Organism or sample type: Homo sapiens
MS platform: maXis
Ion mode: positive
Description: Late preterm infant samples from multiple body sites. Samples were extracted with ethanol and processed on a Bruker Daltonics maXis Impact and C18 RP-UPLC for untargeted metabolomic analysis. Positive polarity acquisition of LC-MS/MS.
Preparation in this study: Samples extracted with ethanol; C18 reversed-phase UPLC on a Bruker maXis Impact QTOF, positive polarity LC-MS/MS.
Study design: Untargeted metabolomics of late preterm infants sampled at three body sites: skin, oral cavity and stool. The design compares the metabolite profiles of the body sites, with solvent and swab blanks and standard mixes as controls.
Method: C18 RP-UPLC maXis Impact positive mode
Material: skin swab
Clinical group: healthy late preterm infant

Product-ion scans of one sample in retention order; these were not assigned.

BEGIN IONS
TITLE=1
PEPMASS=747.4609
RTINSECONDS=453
315.105 23
389.181 63
445.245 999
446.248 210
447.251 37
END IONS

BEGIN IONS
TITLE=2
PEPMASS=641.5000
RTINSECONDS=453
85.105 27
89.063 73
113.135 23
133.089 253
177.118 97
325.208 999
326.211 152
327.213 29
337.114 763
338.117 169
339.121 28
428.282 28
575.434 20
638.391 21
639.406 23
END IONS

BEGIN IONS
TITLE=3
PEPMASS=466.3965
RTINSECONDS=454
71.089 60
73.070 38
85.105 68
89.063 761
127.151 75
133.089 595
134.092 51
145.107 43
152.999 155
161.068 84
162.983 198
177.118 173
180.995 999
182.001 41
183.211 76
195.127 49
199.006 175
237.060 101
239.153 72
252.173 171
283.183 126
293.120 36
311.128 60
END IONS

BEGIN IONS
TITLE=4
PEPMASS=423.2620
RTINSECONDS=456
89.063 46
133.091 29
134.987 108
152.999 534
154.002 27
162.983 355
171.009 22
180.994 999
181.997 37
199.005 155
237.060 32
END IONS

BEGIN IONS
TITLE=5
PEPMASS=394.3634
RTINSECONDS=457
85.104 205
89.064 455
133.089 869
134.094 144
151.098 198
159.125 106
177.117 105
183.214 94
195.128 999
196.131 170
377.333 108
392.267 92
END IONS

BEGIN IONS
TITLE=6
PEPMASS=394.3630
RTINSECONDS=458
71.089 153
85.106 188
89.063 805
133.091 947
151.101 383
159.121 163
177.115 166
195.127 999
END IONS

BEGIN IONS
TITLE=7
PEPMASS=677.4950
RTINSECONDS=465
133.087 10
337.113 199
338.117 25
365.145 434
366.149 72
367.154 10
675.473 11
677.497 999
END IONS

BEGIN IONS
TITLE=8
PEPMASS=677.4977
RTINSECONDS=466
337.113 256
338.115 41
365.144 505
366.148 128
367.150 11
675.483 11
677.496 999
END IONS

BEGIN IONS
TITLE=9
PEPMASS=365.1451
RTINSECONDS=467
105.036 60
243.104 49
365.144 999
END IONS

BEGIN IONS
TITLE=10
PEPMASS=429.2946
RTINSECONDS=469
105.075 77
107.052 54
125.062 174
125.098 285
135.083 118
151.079 601
152.083 43
153.093 48
179.073 790
180.078 107
197.086 432
198.087 67
207.070 121
208.074 49
225.080 999
226.086 75
235.138 66
253.152 52
311.298 122
427.313 359
427.347 618
END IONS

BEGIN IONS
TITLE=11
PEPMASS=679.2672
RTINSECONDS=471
337.113 473
338.115 100
365.144 982
366.148 210
367.152 42
677.496 999
END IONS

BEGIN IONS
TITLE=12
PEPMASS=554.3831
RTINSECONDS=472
133.090 13
175.137 17
337.115 17
455.386 13
551.327 14
551.386 33
551.878 27
552.365 15
554.384 999
END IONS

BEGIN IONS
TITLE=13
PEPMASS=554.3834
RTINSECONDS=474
117.089 15
133.088 20
331.220 15
447.296 18
455.386 16
551.381 72
551.633 15
551.875 16
554.383 999
END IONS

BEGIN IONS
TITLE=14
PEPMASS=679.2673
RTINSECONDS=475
337.112 492
338.115 97
365.144 999
366.148 204
367.149 45
677.496 491
END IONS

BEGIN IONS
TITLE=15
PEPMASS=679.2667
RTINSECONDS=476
337.112 441
338.116 67
365.144 999
366.147 212
367.155 34
677.496 291
END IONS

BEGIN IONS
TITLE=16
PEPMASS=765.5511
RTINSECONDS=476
307.274 29
337.113 85
338.119 15
449.315 222
450.322 59
451.278 282
452.282 63
453.284 19
762.520 16
763.497 17
765.552 999
END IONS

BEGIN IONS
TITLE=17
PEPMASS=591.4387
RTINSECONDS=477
411.371 999
412.375 350
413.382 52
429.383 48
589.441 616
591.444 55
END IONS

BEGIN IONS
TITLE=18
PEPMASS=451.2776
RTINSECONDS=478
133.093 65
149.064 53
449.311 999
451.276 159
END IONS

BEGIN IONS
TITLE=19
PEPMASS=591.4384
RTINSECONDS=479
337.113 39
393.364 54
411.372 935
412.374 257
413.380 43
429.383 32
589.312 28
589.442 999
591.442 86
END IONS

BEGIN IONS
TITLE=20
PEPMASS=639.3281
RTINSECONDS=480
325.205 999
326.209 223
337.113 890
338.116 184
635.474 72
636.482 136
637.442 960
END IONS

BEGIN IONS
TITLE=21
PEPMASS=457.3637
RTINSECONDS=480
109.104 14
119.087 20
121.102 23
137.135 21
147.120 14
149.137 26
161.134 34
173.138 16
175.151 39
176.155 17
177.167 13
187.151 30
193.166 37
215.148 29
217.164 25
219.179 16
227.146 13
369.325 15
403.346 35
404.349 15
419.335 24
421.355 231
422.361 94
437.350 89
438.351 36
439.366 103
440.367 33
455.363 575
457.360 999
END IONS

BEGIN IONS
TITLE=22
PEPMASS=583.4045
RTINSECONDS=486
117.096 9
125.098 9
133.091 10
447.308 10
483.381 10
558.033 10
563.389 12
580.395 29
580.905 17
581.307 18
581.359 13
583.405 999
END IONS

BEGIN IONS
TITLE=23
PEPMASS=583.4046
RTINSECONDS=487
133.082 9
195.103 10
227.131 8
267.168 9
331.219 15
337.117 10
483.377 15
580.395 30
581.306 15
581.406 11
583.404 999
END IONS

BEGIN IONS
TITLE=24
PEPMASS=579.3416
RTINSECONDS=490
145.010 23
152.998 81
162.982 63
180.993 457
181.998 24
199.004 81
216.995 67
219.010 98
235.005 346
236.008 21
237.057 106
244.989 180
245.990 21
263.001 999
264.005 87
275.072 26
281.011 44
291.070 48
293.121 51
319.065 139
337.075 46
347.133 24
375.128 46
393.139 55
449.204 91
END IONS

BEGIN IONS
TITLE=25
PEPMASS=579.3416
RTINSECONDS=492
152.998 70
162.982 61
180.994 449
191.014 33
199.003 80
216.994 68
219.009 74
235.005 318
236.008 27
237.056 95
244.990 194
245.994 21
263.000 999
264.003 89
275.073 33
281.011 33
291.069 39
293.120 30
319.064 142
320.067 25
337.075 26
375.129 57
393.140 52
449.203 83
END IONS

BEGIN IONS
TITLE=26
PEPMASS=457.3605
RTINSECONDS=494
127.041 119
149.063 41
153.020 35
169.019 54
199.027 350
200.031 51
457.361 999
END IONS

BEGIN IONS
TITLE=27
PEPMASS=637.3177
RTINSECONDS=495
147.121 60
239.046 21
295.119 24
325.206 229
326.208 27
337.032 216
337.112 195
338.032 20
393.095 282
394.100 58
469.127 43
525.191 336
526.193 86
581.254 999
582.260 314
583.268 46
637.317 371
END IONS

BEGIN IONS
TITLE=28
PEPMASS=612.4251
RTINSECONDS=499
117.094 20
147.121 8
167.071 9
175.136 12
180.993 20
209.056 14
233.180 10
259.039 14
269.142 19
283.266 23
315.104 26
331.100 16
389.174 25
411.364 8
417.244 9
561.254 14
609.337 20
609.426 30
609.924 12
610.416 12
612.424 999
END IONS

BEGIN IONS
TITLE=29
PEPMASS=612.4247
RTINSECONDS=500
89.063 6
117.091 10
157.101 10
179.072 13
180.993 14
181.065 7
209.061 21
233.180 7
237.063 6
259.037 11
265.126 17
267.151 6
269.142 13
283.269 10
315.102 19
331.098 10
331.202 7
389.176 15
389.259 8
409.134 10
411.370 7
417.243 13
447.299 8
505.343 7
561.246 8
609.343 31
609.415 11
609.910 7
610.346 13
612.424 999
END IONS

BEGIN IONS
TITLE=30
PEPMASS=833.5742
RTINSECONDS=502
309.288 24
310.286 31
337.116 9
829.547 12
831.523 15
831.580 12
831.973 14
833.575 999
END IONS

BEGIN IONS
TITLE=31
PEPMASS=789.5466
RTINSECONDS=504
95.091 10
133.088 10
184.077 8
309.286 14
310.287 36
365.148 13
445.244 22
475.343 9
551.333 45
552.333 12
786.521 9
787.439 12
787.515 14
787.951 14
789.548 999
END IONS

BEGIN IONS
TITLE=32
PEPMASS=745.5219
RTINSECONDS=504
133.088 7
309.285 10
310.287 13
742.493 5
745.521 999
END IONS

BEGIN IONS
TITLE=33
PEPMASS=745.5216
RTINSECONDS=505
309.287 10
310.286 9
311.292 9
337.111 9
365.141 8
669.397 8
743.460 7
743.508 10
745.522 999
END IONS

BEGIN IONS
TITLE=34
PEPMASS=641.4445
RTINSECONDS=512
117.093 20
175.136 9
297.290 10
325.204 192
326.207 26
337.111 143
338.114 30
389.248 9
447.297 14
505.358 7
638.419 11
639.394 13
639.456 10
641.446 999
END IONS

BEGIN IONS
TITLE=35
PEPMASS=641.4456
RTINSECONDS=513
117.093 18
175.136 14
233.175 5
305.164 7
313.205 6
325.203 120
326.171 5
326.208 33
337.111 101
338.114 26
339.119 6
389.254 11
447.299 10
505.341 5
563.379 7
621.423 5
638.359 6
639.405 15
639.893 11
641.445 999
END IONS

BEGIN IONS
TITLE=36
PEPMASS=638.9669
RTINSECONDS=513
117.093 142
297.289 68
309.284 267
310.286 66
313.203 47
325.204 999
326.210 227
337.112 723
338.113 155
389.254 122
447.301 53
503.328 60
505.356 45
563.386 79
621.431 82
635.451 70
636.521 47
637.429 69
END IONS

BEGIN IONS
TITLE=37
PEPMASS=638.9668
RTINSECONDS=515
117.094 166
157.103 67
175.134 80
233.177 52
255.163 44
309.286 86
313.199 49
325.204 999
326.207 136
331.215 65
337.111 833
338.112 138
389.254 44
445.290 44
447.304 139
505.349 73
563.396 48
621.430 68
635.440 80
636.462 48
637.363 84
637.428 90
END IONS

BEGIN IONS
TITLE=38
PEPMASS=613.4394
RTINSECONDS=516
267.163 19
317.177 40
337.113 24
427.363 26
610.339 25
610.409 44
611.416 161
611.919 91
613.438 999
END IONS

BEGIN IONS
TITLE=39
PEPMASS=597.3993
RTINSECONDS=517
115.076 36
574.397 89
574.893 63
575.404 38
595.352 44
595.408 54
597.398 999
END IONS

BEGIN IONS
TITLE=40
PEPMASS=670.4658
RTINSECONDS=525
117.094 10
175.138 11
186.128 10
325.203 33
326.211 5
365.145 48
366.145 16
389.255 8
447.307 12
505.348 7
563.386 9
621.432 7
667.412 15
667.495 12
667.902 6
668.437 10
670.465 999
END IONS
